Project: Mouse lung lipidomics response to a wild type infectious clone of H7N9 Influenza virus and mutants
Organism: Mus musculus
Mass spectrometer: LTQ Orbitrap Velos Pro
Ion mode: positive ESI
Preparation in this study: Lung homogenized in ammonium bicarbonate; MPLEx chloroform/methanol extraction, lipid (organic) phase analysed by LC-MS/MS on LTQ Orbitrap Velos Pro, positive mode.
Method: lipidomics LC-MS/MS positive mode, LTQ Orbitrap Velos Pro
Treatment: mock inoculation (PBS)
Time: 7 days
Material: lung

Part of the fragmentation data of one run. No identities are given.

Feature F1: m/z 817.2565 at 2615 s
<peaks>
184.073 ... 999
198.974 ... 646
601.520 ... 439
562.249 ... 94
185.076 ... 80
216.986 ... 71
439.222 ... 64
397.311 ... 58
788.095 ... 54
337.278 ... 51
231.793 ... 50
185.013 ... 49
166.950 ... 49
695.779 ... 46
132.125 ... 46
339.283 ... 44
597.635 ... 44
623.388 ... 43
</peaks>

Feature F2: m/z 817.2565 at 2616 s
<peaks>
601.568 ... 999
633.639 ... 369
184.084 ... 40
632.735 ... 37
799.653 ... 35
645.707 ... 34
198.987 ... 32
600.526 ... 32
800.674 ... 31
758.745 ... 27
562.329 ... 23
602.475 ... 23
</peaks>

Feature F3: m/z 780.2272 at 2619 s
<peaks>
563.580 ... 999
745.130 ... 699
639.606 ... 554
721.530 ... 458
762.838 ... 288
184.054 ... 257
735.633 ... 186
761.661 ... 148
507.190 ... 130
373.150 ... 85
597.622 ... 76
506.178 ... 75
447.215 ... 73
392.375 ... 70
717.792 ... 69
431.129 ... 65
650.592 ... 63
521.433 ... 61
</peaks>

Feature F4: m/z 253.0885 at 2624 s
<peaks>
210.976 ... 999
235.167 ... 982
195.015 ... 898
193.069 ... 197
197.187 ... 161
207.143 ... 152
236.011 ... 79
125.045 ... 69
175.126 ... 64
208.860 ... 60
169.006 ... 57
123.076 ... 54
225.200 ... 48
193.964 ... 46
179.153 ... 45
177.069 ... 37
210.133 ... 37
115.092 ... 35
</peaks>

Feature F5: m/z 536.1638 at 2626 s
<peaks>
299.062 ... 999
281.051 ... 801
149.045 ... 536
415.037 ... 459
344.976 ... 224
359.029 ... 155
221.084 ... 142
167.055 ... 118
341.018 ... 106
223.064 ... 100
326.966 ... 67
239.094 ... 60
225.043 ... 39
147.066 ... 37
503.107 ... 26
355.069 ... 21
</peaks>

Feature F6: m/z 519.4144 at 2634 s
<peaks>
474.270 ... 999
501.438 ... 955
502.514 ... 691
503.243 ... 341
415.052 ... 301
429.160 ... 276
281.097 ... 214
461.339 ... 209
456.327 ... 189
483.445 ... 161
460.433 ... 141
445.212 ... 141
387.264 ... 134
457.378 ... 122
459.398 ... 121
155.139 ... 104
463.398 ... 98
416.101 ... 77
</peaks>

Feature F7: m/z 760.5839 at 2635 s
<peaks>
184.005 ... 999
575.545 ... 646
742.535 ... 103
505.141 ... 102
281.013 ... 90
431.084 ... 57
504.123 ... 56
283.085 ... 53
619.622 ... 49
503.160 ... 48
743.524 ... 39
282.126 ... 37
700.529 ... 33
429.055 ... 32
576.260 ... 29
506.095 ... 29
185.096 ... 26
430.120 ... 25
</peaks>

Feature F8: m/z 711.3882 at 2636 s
<peaks>
666.464 ... 999
648.501 ... 316
653.326 ... 144
693.520 ... 122
665.546 ... 99
531.639 ... 53
610.415 ... 42
703.187 ... 36
694.586 ... 36
613.562 ... 33
264.231 ... 32
549.758 ... 29
530.473 ... 26
667.369 ... 26
649.179 ... 25
623.552 ... 25
595.517 ... 23
609.671 ... 23
</peaks>

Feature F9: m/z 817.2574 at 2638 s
<peaks>
184.073 ... 999
198.974 ... 445
185.077 ... 108
513.256 ... 29
216.986 ... 28
535.246 ... 26
195.002 ... 23
125.000 ... 22
</peaks>

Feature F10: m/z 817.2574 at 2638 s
<peaks>
632.647 ... 999
184.044 ... 628
631.806 ... 616
799.725 ... 362
599.584 ... 288
600.539 ... 254
798.728 ... 230
199.027 ... 227
757.723 ... 186
645.649 ... 162
630.671 ... 84
185.072 ... 81
719.716 ... 78
756.585 ... 76
758.678 ... 62
577.393 ... 62
623.420 ... 61
743.582 ... 60
</peaks>

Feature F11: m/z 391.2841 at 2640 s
<peaks>
279.054 ... 999
148.941 ... 952
113.047 ... 319
260.952 ... 241
166.936 ... 187
373.256 ... 79
</peaks>

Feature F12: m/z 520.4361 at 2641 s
<peaks>
503.346 ... 999
504.340 ... 381
476.444 ... 374
461.460 ... 324
463.239 ... 275
505.271 ... 140
485.518 ... 137
391.431 ... 86
381.458 ... 71
417.412 ... 70
475.537 ... 69
195.025 ... 64
512.872 ... 62
477.371 ... 61
421.321 ... 57
464.469 ... 56
458.387 ... 53
478.435 ... 51
</peaks>
